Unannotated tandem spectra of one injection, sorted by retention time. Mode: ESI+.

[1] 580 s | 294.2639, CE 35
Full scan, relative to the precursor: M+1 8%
249.0772	100

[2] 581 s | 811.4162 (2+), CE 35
666.1957	13
679.9220	18
680.6423	44
723.1910	14
736.7933	100
737.5053	22
788.5399	19
794.0238	8
1165.4783	18
1222.4995	9

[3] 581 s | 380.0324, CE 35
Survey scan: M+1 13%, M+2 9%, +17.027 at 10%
311.9192	100

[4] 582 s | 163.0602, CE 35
85.1207	4
89.0692	29
101.1410	6
107.0872	100
121.1221	11
135.0765	21
142.0647	10
145.0362	37
150.8903	3
154.1331	3

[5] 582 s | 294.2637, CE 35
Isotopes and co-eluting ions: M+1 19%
173.1392	3
249.0392	100
276.3051	3

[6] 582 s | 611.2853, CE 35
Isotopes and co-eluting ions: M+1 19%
195.1660	15
366.2274	13
397.2226	33
398.2554	70
399.2473	94
438.2687	13
448.2244	18
449.2316	71
450.2285	100
579.3997	46

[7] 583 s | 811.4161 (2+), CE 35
666.4052	19
680.1951	52
680.9897	13
722.7757	10
736.7722	100
737.4809	38
788.4636	26
793.7121	12
1165.4714	22
1222.5486	10

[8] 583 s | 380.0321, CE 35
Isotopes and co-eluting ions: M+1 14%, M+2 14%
311.9275	100

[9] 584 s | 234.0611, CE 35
176.1940	17
188.1453	55
190.2373	14
192.2290	27
193.0444	48
197.9899	34
204.2460	14
206.1303	28
216.0555	100
224.9038	14

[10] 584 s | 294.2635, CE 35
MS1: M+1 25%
249.1045	100

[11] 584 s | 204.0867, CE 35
96.0210	18
114.0807	66
126.0977	34
138.1729	30
150.1538	8
156.1570	22
163.1003	18
168.0398	100
180.9520	4
186.1355	43

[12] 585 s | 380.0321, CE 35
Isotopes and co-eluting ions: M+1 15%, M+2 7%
311.9193	100

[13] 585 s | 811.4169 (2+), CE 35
666.1520	12
680.1789	37
680.9638	13
722.7472	9
736.9117	100
788.3194	13
794.0369	8
1066.3853	7
1164.6439	9
1165.5886	16

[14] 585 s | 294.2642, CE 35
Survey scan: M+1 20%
173.0343	3
249.0647	100

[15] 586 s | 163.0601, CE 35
89.1124	29
100.9829	7
107.1341	100
115.0946	4
117.0763	11
121.1537	14
131.0750	3
135.1393	17
142.1679	4
145.1660	37

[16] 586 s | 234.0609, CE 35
161.0411	12
187.9920	13
189.0905	10
192.0859	15
192.9416	36
197.1759	13
198.0001	12
204.1048	11
215.9204	100
225.1106	42

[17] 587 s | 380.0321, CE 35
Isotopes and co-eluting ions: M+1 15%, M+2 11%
311.9812	100

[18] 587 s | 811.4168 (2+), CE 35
666.1804	12
680.2227	38
680.9528	12
722.8386	9
736.9404	100
788.3159	12
794.0148	6
1164.4998	7
1165.5133	13
1222.5466	6

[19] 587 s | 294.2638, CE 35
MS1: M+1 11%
173.0855	3
249.0896	100

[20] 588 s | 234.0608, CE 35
144.1526	8
169.1075	9
188.1209	30
189.2354	11
192.1903	12
192.8903	9
198.0902	8
206.1500	13
216.0912	100
225.2056	20

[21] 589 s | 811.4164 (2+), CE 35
666.4661	15
680.2482	59
680.9666	15
722.7877	17
736.7451	100
737.4930	33
788.4866	24
1066.4752	10
1165.4492	19
1222.5875	9

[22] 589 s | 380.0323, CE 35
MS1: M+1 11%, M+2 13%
311.9467	100

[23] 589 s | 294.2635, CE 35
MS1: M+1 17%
172.9298	3
249.0219	100

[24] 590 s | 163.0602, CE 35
91.1152	5
107.1270	100
121.0801	16
121.9877	4
131.1210	3
135.0943	26
145.1206	51
146.9857	3

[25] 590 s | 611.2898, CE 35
195.1262	13
367.2711	13
397.1752	33
398.2078	74
399.2250	89
438.2932	14
448.2047	17
449.2576	69
450.2299	100
579.2216	44

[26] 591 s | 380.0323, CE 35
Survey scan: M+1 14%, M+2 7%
311.9457	100

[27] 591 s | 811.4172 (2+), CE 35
666.1985	14
680.3596	66
722.8846	17
736.7984	100
737.4567	38
788.5066	26
793.2906	7
1066.4817	10
1164.5625	11
1165.5204	24

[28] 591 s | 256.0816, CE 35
124.0651	100

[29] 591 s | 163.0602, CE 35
89.0625	56
90.9817	8
115.0500	14
117.0929	38
121.1647	29
131.0608	7
135.0555	48
142.0917	17
145.1842	100
154.1529	8

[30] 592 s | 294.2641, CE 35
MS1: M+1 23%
173.0670	2
249.0185	100

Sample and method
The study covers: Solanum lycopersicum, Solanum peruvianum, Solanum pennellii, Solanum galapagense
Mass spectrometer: LTQ-FT (Thermo Fisher Scientific)
This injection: organism: Solanum galapagense; cultivar: LA1408; tissue: fruit
Data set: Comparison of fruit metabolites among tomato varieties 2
